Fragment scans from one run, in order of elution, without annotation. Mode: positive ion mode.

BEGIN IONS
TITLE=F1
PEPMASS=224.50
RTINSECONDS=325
59.061 15
70.066 29
77.040 15
85.029 76
91.055 42
95.049 14
119.050 50
123.044 56
129.068 19
130.065 19
132.067 12
136.076 100
137.075 15
142.085 44
147.043 34
149.024 53
159.065 30
160.094 16
163.038 13
165.054 87
177.103 43
205.159 54
206.163 13
218.138 85
219.144 14
219.172 19
220.182 36
222.109 12
END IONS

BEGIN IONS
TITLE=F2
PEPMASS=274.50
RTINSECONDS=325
57.071 4
85.029 7
112.047 3
127.046 5
132.102 5
136.066 4
137.046 63
138.047 8
139.050 6
145.050 4
149.024 100
150.028 11
152.056 16
159.027 8
159.112 3
161.093 3
166.073 6
175.118 5
205.085 7
212.129 6
230.138 19
231.143 3
248.149 5
252.155 3
257.114 7
258.133 18
259.132 3
262.164 12
END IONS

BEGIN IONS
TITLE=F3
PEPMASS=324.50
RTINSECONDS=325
110.060 5
141.019 4
152.070 100
153.074 14
159.031 3
174.054 6
END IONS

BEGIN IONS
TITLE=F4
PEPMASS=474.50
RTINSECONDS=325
132.101 80
147.064 29
149.045 18
152.070 48
159.111 100
207.032 20
221.084 50
281.049 34
295.103 37
341.017 98
342.014 30
343.015 25
369.121 35
372.065 43
388.037 42
404.013 38
429.086 55
430.088 29
431.088 18
443.126 21
445.120 85
446.120 40
447.126 31
456.167 18
459.192 63
460.187 26
462.152 24
469.095 23
END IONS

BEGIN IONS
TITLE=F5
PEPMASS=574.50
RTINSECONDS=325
137.047 31
221.087 11
222.084 9
223.101 14
229.080 9
269.093 29
291.067 10
307.045 31
350.087 45
366.058 28
372.071 64
373.066 15
388.042 100
389.052 11
402.085 8
404.015 32
405.026 8
406.016 12
440.171 11
447.995 9
551.236 14
552.226 11
553.171 31
555.211 10
556.287 21
558.105 9
561.289 14
569.148 19
END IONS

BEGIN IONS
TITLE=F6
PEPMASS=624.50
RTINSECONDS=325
221.088 11
222.091 8
267.000 11
281.058 12
282.054 6
284.098 7
350.089 40
355.072 58
356.073 19
357.069 8
366.064 12
371.104 7
372.068 27
373.071 7
388.045 28
389.048 7
390.032 7
400.991 6
404.017 11
405.012 6
406.011 6
445.997 6
610.187 100
611.181 58
612.185 30
612.239 13
613.186 11
618.262 12
END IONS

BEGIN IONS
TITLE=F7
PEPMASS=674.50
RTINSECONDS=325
152.072 25
174.052 7
267.005 6
295.106 6
328.103 13
341.013 12
345.128 22
346.132 7
350.086 97
351.092 17
355.075 7
366.059 40
368.066 8
372.068 100
373.072 21
388.041 56
389.048 12
390.038 7
404.016 47
406.014 7
429.092 19
431.081 10
652.267 8
655.165 8
655.230 7
656.202 11
662.120 8
665.194 8
END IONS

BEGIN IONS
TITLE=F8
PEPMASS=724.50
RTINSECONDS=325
204.089 4
212.007 2
227.067 3
350.087 4
372.064 29
374.063 3
388.039 100
389.043 15
390.046 3
404.015 28
405.025 5
406.014 4
702.055 7
703.171 4
706.110 6
708.318 4
710.334 3
711.648 5
711.969 2
715.136 13
715.379 4
716.104 7
716.333 2
717.087 6
717.345 7
719.342 4
721.136 47
722.148 17
END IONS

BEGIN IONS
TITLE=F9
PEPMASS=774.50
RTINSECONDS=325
366.061 21
372.065 14
388.035 58
389.059 12
404.014 94
721.148 34
722.165 13
737.113 47
738.121 19
740.094 16
752.310 20
753.083 100
753.363 12
754.095 33
755.088 23
758.205 33
759.237 37
760.200 16
760.249 15
762.220 26
765.333 23
765.655 22
765.982 31
766.667 20
771.020 12
771.808 32
772.297 44
772.649 16
END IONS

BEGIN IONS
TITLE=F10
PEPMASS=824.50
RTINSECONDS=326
307.043 18
350.078 18
372.065 51
388.045 84
404.012 100
406.008 17
607.093 27
721.132 28
737.115 67
738.115 35
753.062 35
807.851 26
809.070 21
810.633 30
811.124 42
811.885 16
812.128 17
813.384 17
814.075 21
815.263 24
819.173 28
820.115 18
820.382 25
821.149 32
821.239 27
821.379 16
821.624 39
821.896 18
END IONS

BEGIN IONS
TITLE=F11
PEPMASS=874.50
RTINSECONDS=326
204.087 14
366.059 33
372.071 27
388.042 74
404.014 86
405.026 31
406.020 19
545.957 15
607.064 23
721.149 87
722.146 16
723.151 14
737.128 100
738.112 20
739.119 57
753.084 45
754.083 15
811.077 13
853.034 22
853.998 13
857.325 17
861.202 13
862.055 18
868.153 18
868.673 17
871.010 45
872.848 54
END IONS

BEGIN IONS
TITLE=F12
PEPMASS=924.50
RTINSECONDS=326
355.083 12
372.066 15
388.034 40
404.015 100
405.013 11
406.013 15
575.118 10
721.146 26
722.126 12
722.149 13
723.168 15
737.116 59
738.153 12
753.099 22
754.072 18
811.049 12
870.972 13
900.785 20
901.094 16
904.370 16
907.294 25
909.737 16
913.001 13
915.044 13
917.119 13
918.350 13
921.767 26
922.033 23
END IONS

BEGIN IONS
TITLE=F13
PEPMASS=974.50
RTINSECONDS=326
307.044 30
366.059 29
388.040 52
404.015 100
405.013 18
406.008 23
640.232 21
721.141 50
737.109 32
738.110 23
739.118 26
753.082 34
952.445 38
953.310 16
954.331 23
954.449 36
954.783 94
955.116 53
955.448 56
955.773 23
957.326 30
966.322 20
967.140 38
967.820 20
968.102 18
968.784 40
969.101 25
972.631 20
END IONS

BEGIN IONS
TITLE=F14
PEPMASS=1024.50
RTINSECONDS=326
112.894 9
366.058 34
367.073 15
372.070 27
388.037 74
390.030 9
404.008 100
405.017 20
406.027 13
657.238 25
721.139 77
722.139 37
737.121 42
738.126 21
739.116 24
753.074 33
753.116 12
769.068 18
924.909 10
1005.917 10
1006.997 14
1007.584 10
1009.863 10
1011.205 14
1012.049 14
1018.903 10
1020.049 10
1020.838 14
END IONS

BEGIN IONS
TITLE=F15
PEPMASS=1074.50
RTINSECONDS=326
197.065 12
307.044 18
366.060 10
372.066 11
388.042 78
389.049 29
390.043 9
404.013 100
405.016 11
405.993 16
461.968 10
721.131 44
722.155 21
737.111 41
738.115 35
739.137 12
753.088 46
754.082 25
897.000 10
955.448 14
998.474 14
1002.878 14
1053.015 15
1055.078 33
1062.044 7
1070.207 31
1070.936 26
1071.194 15
END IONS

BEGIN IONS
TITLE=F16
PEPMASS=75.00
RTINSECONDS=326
51.026 3
53.003 14
53.038 4
55.015 2
55.054 11
56.051 5
57.055 2
58.065 6
58.997 3
59.050 100
60.045 16
61.033 19
65.037 8
68.049 4
69.038 16
70.067 8
72.040 4
72.081 3
END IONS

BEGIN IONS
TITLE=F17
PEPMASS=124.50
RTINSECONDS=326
55.019 28
55.054 25
58.066 57
59.050 55
59.072 16
65.039 30
67.048 12
69.071 13
70.067 23
72.082 20
73.065 13
77.039 16
78.040 10
79.055 13
84.044 20
84.083 16
86.062 18
86.097 100
89.059 10
91.056 16
98.060 15
108.080 14
109.011 12
110.037 10
115.040 26
118.087 69
119.040 23
121.032 23
END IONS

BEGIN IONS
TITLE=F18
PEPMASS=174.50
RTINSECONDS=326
55.055 33
56.051 12
59.052 9
70.065 10
72.081 77
91.055 10
92.050 10
104.052 10
107.050 12
108.046 16
110.061 22
113.108 37
118.087 10
133.032 12
135.045 38
136.041 38
136.075 12
142.086 9
146.065 11
149.025 10
152.070 16
153.066 89
154.067 10
155.082 13
159.113 100
160.115 21
162.113 9
171.113 18
END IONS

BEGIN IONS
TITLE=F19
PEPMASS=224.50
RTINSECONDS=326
70.065 29
77.037 18
85.028 73
91.054 51
93.069 17
95.047 18
119.048 58
123.043 62
129.069 16
130.065 22
132.066 21
136.076 96
137.078 17
142.085 58
145.100 15
147.043 22
149.022 39
159.065 46
159.111 15
165.054 80
177.101 34
205.157 73
214.087 17
217.111 15
218.137 100
219.173 16
220.181 23
222.110 19
END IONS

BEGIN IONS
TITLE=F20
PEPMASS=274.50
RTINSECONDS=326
85.028 5
112.049 3
121.028 5
127.047 3
132.101 4
135.030 3
136.070 4
137.045 62
138.047 6
139.046 3
147.113 3
149.023 100
150.026 10
152.056 21
159.024 5
166.072 7
175.113 3
198.087 3
199.058 3
205.085 5
212.127 5
230.136 17
252.159 4
257.107 6
258.132 16
259.130 3
262.162 12
271.180 3
END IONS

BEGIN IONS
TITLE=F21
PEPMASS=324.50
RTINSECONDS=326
110.062 4
113.024 2
141.019 3
152.071 100
153.074 11
159.030 3
174.053 5
END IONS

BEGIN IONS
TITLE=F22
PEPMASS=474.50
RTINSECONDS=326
132.101 80
147.064 37
152.069 34
159.112 71
207.031 21
221.083 42
281.047 26
295.101 30
341.018 83
342.014 35
343.020 21
369.122 38
370.121 17
371.125 18
372.063 43
388.040 38
404.012 39
429.087 84
430.084 25
431.089 28
445.117 100
446.117 35
447.120 32
456.144 24
459.183 73
460.198 24
462.149 29
469.082 18
END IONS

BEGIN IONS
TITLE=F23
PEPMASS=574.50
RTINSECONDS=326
137.044 25
175.120 20
269.093 36
274.057 12
291.070 22
307.044 49
350.089 50
366.055 35
371.109 12
372.068 65
373.080 20
388.042 100
389.046 18
404.014 75
445.248 12
446.005 14
536.259 15
550.312 16
553.177 59
556.288 57
557.935 14
558.098 18
559.215 16
564.193 14
567.246 14
569.149 44
570.136 16
571.149 18
END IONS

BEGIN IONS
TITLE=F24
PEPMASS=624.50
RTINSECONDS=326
221.088 22
267.001 15
281.054 16
295.104 9
350.087 33
355.071 70
356.073 20
357.073 18
366.059 11
372.073 22
373.079 9
388.043 39
389.048 7
390.044 7
404.019 28
607.093 10
610.186 100
610.271 7
611.186 91
612.062 15
612.184 63
612.260 15
613.195 29
613.245 6
614.192 17
615.189 7
618.254 6
619.258 11
END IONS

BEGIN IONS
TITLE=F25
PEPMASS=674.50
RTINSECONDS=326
152.071 9
174.054 6
221.086 10
328.104 12
341.020 13
345.127 6
350.087 75
351.094 13
355.070 7
357.058 6
359.046 6
366.054 22
368.068 9
369.124 8
372.067 100
373.069 12
388.038 70
391.058 7
404.020 31
405.020 8
406.015 8
429.083 23
430.093 14
431.095 8
664.266 10
668.808 8
668.998 12
669.301 8
END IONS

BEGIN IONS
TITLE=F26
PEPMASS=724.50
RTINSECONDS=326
372.065 49
373.078 9
388.037 100
389.042 15
390.044 8
404.009 40
405.008 8
406.011 9
604.247 5
668.103 4
693.086 4
701.984 9
703.204 7
705.303 9
705.618 7
706.274 6
709.694 7
710.025 3
710.999 8
713.763 3
714.163 6
715.119 19
716.125 16
716.341 11
717.091 6
720.110 4
721.143 98
722.151 35
END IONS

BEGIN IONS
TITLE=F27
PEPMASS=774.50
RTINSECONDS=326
281.053 10
366.055 15
372.066 31
373.073 16
388.040 66
389.037 12
404.015 100
405.014 13
406.012 18
591.090 10
721.141 44
722.145 18
737.118 29
738.152 17
753.086 77
754.077 24
755.091 17
758.205 23
759.214 8
759.250 12
760.254 13
765.350 22
765.670 20
766.007 24
766.344 17
771.063 20
771.792 25
772.292 29
END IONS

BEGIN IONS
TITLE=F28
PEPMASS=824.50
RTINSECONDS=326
350.088 20
372.059 32
388.044 44
389.049 23
404.016 100
721.140 49
737.119 80
738.111 25
753.098 24
803.198 26
803.873 33
804.931 21
807.296 26
810.641 36
810.878 25
811.129 37
811.389 41
811.653 38
817.167 22
819.182 25
820.228 21
820.277 19
820.902 46
821.149 44
821.383 69
821.660 19
821.911 33
822.154 23
END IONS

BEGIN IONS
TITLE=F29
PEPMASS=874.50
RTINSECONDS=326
307.048 27
366.062 30
372.072 21
388.041 51
389.061 18
404.019 73
405.021 22
721.144 100
722.158 26
737.124 86
738.118 24
753.078 53
754.125 20
810.896 17
851.930 24
855.064 31
856.202 21
867.412 39
869.025 28
871.009 25
872.838 44
872.893 18
END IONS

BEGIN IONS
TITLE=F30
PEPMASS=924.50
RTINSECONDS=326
366.054 26
372.058 23
388.034 58
404.014 100
406.009 30
575.146 26
592.134 20
721.138 58
722.173 26
737.114 78
738.123 41
753.080 31
754.093 22
901.106 28
901.433 49
901.765 21
902.090 26
904.051 33
906.238 23
907.271 49
907.317 26
908.069 28
908.260 36
909.269 26
912.997 40
917.048 26
918.318 33
922.354 30
END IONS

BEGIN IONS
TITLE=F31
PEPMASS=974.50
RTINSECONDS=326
366.062 23
372.073 22
388.036 65
404.013 100
405.020 38
721.136 48
737.128 60
753.073 37
891.741 23
941.885 22
951.105 22
952.954 36
954.443 48
954.786 75
955.095 57
955.433 25
958.182 23
962.465 30
962.786 32
964.926 26
965.064 22
967.445 29
968.125 45
968.475 44
968.797 47
969.109 22
969.461 34
971.971 23
END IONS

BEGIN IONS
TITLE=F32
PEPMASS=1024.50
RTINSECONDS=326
307.037 21
366.060 29
372.059 16
388.041 44
404.018 100
405.021 11
406.006 20
607.111 23
657.202 12
721.140 51
722.178 16
737.099 10
737.131 35
737.189 10
738.112 14
753.093 57
899.399 14
900.416 14
1005.899 11
1006.306 28
1008.180 15
1008.364 11
1008.444 26
1009.162 23
1009.478 17
1016.443 11
1017.389 11
1018.447 26
END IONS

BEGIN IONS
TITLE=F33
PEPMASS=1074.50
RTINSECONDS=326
307.050 26
366.062 55
388.042 38
404.016 79
405.025 18
406.019 35
721.143 48
722.169 66
737.125 100
738.125 28
739.116 41
754.093 21
1052.007 34
1057.097 24
1057.317 19
1058.103 29
1058.291 19
1066.979 29
1070.260 44
1070.667 20
1071.224 69
1072.719 20
END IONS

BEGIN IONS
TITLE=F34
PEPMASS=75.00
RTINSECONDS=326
51.024 5
53.002 17
53.038 8
55.055 6
56.047 3
57.034 3
57.058 4
58.066 3
59.050 100
60.045 19
60.082 3
61.032 19
65.038 4
67.054 6
69.040 18
70.068 5
72.041 3
72.084 4
73.066 3
END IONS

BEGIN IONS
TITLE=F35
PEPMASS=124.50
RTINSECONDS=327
55.017 21
55.055 19
58.065 34
59.015 9
59.049 49
59.072 13
65.039 36
67.054 12
69.072 12
70.066 27
72.081 20
73.065 30
77.038 14
79.052 16
83.048 17
84.044 16
86.096 100
89.059 11
91.053 10
93.056 20
107.074 13
109.012 16
110.034 12
115.040 23
116.072 11
118.087 75
119.038 11
121.029 18
END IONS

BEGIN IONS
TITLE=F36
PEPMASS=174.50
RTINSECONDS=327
55.054 49
56.050 18
59.052 14
61.010 12
65.038 10
70.065 13
72.081 89
91.054 14
92.051 11
104.052 11
107.049 21
108.045 20
110.060 26
113.106 43
118.085 13
133.031 10
135.043 44
136.039 39
142.085 12
146.065 13
152.069 19
153.065 80
154.066 13
155.080 21
159.112 100
160.115 12
162.109 12
171.111 15
END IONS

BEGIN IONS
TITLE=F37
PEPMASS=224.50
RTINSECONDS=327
59.061 22
69.070 16
70.065 29
77.039 20
85.029 80
91.054 50
93.070 20
107.048 20
111.117 19
119.049 70
123.044 60
129.070 19
130.067 29
136.076 96
137.077 23
142.086 46
147.045 32
149.024 57
159.066 68
165.055 100
166.056 16
175.083 17
177.102 38
205.159 72
218.138 98
219.173 24
220.180 31
222.113 21
END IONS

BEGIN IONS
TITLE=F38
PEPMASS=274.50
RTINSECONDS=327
85.028 7
112.046 3
120.079 8
121.028 4
127.051 3
132.101 3
135.030 3
136.066 6
137.045 55
138.049 4
139.046 4
149.022 100
150.026 14
151.060 7
152.056 14
159.026 4
166.071 5
175.113 5
205.086 7
212.125 4
223.106 3
230.138 12
231.140 3
248.146 3
252.159 3
257.110 3
258.130 17
262.164 8
END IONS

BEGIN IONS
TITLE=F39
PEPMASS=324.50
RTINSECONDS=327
110.059 4
141.018 4
152.070 100
153.074 16
174.053 5
END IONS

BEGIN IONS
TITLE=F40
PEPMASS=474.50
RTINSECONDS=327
132.102 67
147.066 42
149.050 15
152.071 43
159.114 86
207.032 35
221.084 46
281.055 31
295.106 32
296.109 14
341.020 100
342.020 43
343.018 27
350.094 15
369.126 33
370.125 23
372.068 32
388.041 48
404.013 34
429.088 44
431.092 19
445.118 85
446.122 26
447.120 29
456.151 21
459.189 40
460.190 16
462.154 28
END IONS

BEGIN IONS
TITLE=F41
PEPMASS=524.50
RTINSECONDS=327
138.055 11
144.066 16
147.066 13
165.054 9
182.080 13
186.077 15
204.085 54
221.084 14
223.106 12
281.051 100
282.053 30
283.056 18
299.061 10
326.969 12
341.017 14
350.086 19
372.065 38
388.040 62
390.035 9
404.014 25
415.036 20
416.035 11
503.111 24
504.117 15
509.168 13
513.235 10
519.143 17
521.958 12
END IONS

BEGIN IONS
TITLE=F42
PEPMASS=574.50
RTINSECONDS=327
137.047 17
221.085 25
223.102 17
269.089 24
283.108 35
291.076 26
306.042 14
307.046 36
350.086 49
354.185 14
356.077 14
366.056 45
372.071 83
388.042 100
389.049 20
390.052 15
404.013 55
406.015 15
553.164 35
554.169 28
556.290 44
557.295 18
565.240 15
569.132 40
569.185 19
570.145 17
571.129 28
572.252 15
END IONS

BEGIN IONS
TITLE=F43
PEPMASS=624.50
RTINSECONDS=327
221.086 19
266.999 13
281.051 23
306.087 11
350.086 26
355.071 80
356.074 25
357.072 13
366.059 10
372.068 45
373.065 7
388.039 51
400.985 10
402.977 9
404.018 28
406.018 9
447.114 8
600.943 8
602.213 9
607.219 8
610.185 100
611.183 65
612.184 48
612.253 28
613.192 15
614.177 17
616.233 9
618.254 7
END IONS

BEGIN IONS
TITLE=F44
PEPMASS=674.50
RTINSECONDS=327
152.073 13
221.087 6
328.103 20
341.015 11
342.015 8
345.123 14
350.085 63
351.081 11
355.064 9
366.057 26
372.065 100
373.073 14
388.038 46
404.012 42
406.006 7
430.090 12
431.074 9
653.818 10
655.139 16
655.818 26
657.119 8
657.307 11
664.131 10
665.822 9
666.324 8
669.047 8
671.111 8
672.267 10
END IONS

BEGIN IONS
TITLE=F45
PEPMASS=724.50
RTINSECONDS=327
366.056 4
372.066 22
373.068 8
374.067 3
382.033 5
388.041 100
389.046 11
390.041 11
404.015 29
405.018 6
406.011 9
503.957 3
577.884 3
591.110 7
637.001 3
701.299 6
705.261 3
709.130 4
709.822 3
715.147 17
716.149 13
716.837 3
719.135 3
721.091 5
721.139 44
722.104 2
722.149 13
722.342 2
END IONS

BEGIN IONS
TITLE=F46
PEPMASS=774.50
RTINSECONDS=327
307.041 8
366.065 12
372.067 19
388.043 42
389.045 9
404.014 100
405.022 15
721.145 36
722.161 11
737.136 8
751.019 10
751.301 8
753.097 61
754.098 21
755.096 13
755.773 8
756.355 9
758.221 12
759.222 24
760.232 21
761.237 15
765.336 18
765.664 12
765.996 10
769.066 14
771.798 13
772.292 22
772.984 8
END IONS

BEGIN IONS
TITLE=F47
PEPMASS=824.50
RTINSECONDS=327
350.086 34
372.064 23
388.049 88
404.013 97
406.012 27
508.007 30
722.160 27
737.129 79
753.092 24
803.246 33
803.896 25
810.638 21
810.887 40
811.141 100
811.391 42
812.045 39
813.059 25
816.390 31
819.209 25
820.050 21
820.904 42
821.138 69
821.276 37
821.392 92
821.662 48
821.879 44
822.158 25
822.890 25
END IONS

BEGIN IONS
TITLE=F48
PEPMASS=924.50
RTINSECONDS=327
372.067 26
388.036 67
404.013 100
405.008 28
591.116 28
721.133 28
737.126 75
753.089 38
769.084 27
901.091 53
901.759 53
904.066 43
905.039 41
905.399 37
905.740 28
906.371 59
907.000 31
907.262 35
908.408 55
909.085 31
910.316 23
911.036 24
911.153 36
912.016 35
912.392 55
918.695 39
920.335 24
921.407 34
END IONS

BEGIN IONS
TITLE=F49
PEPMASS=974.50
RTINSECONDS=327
366.052 33
388.037 64
404.011 100
405.004 43
640.222 28
721.149 89
737.138 25
738.110 30
769.057 41
891.741 27
951.336 51
953.188 39
954.445 71
954.794 57
955.121 51
955.472 37
955.788 43
957.959 45
959.940 28
961.777 28
962.448 68
962.786 28
965.071 34
967.797 28
968.122 72
968.455 77
969.458 37
971.271 43
END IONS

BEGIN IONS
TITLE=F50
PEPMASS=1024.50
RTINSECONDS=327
350.085 16
366.049 27
388.045 61
404.015 100
405.027 21
608.110 12
721.137 50
722.118 13
737.137 38
753.100 68
769.060 34
900.788 26
915.744 15
952.534 15
986.354 27
991.364 15
1003.334 16
1004.873 23
1005.948 19
1008.153 19
1008.377 19
1012.471 16
1012.793 16
1013.982 16
1018.046 23
1019.228 24
1022.142 23
1022.359 12
END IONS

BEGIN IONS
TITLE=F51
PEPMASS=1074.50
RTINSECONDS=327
307.046 19
366.061 42
388.043 36
404.016 100
721.139 19
722.171 14
737.110 41
739.096 17
753.092 59
755.081 30
769.079 18
827.021 15
998.179 16
1028.160 16
1051.965 33
1057.331 33
1059.030 25
1059.550 31
1060.861 12
1063.171 25
1063.489 16
1065.636 21
1068.418 23
1069.420 21
1070.240 38
1071.200 21
1071.241 19
1071.938 12
END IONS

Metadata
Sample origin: Homo sapiens
MS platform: TripleTOF 5600+
Study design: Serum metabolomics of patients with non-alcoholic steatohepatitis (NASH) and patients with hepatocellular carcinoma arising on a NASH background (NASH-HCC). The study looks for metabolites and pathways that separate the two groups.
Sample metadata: material: serum; clinical group: NASH without carcinoma; method: SWATH positive mode
Dataset: Metabolomics and Lipidomics Screening Reveal Reprogrammed Signaling Pathways toward Cancer Development in Non-Alcoholic Steatohepatitis
Accession: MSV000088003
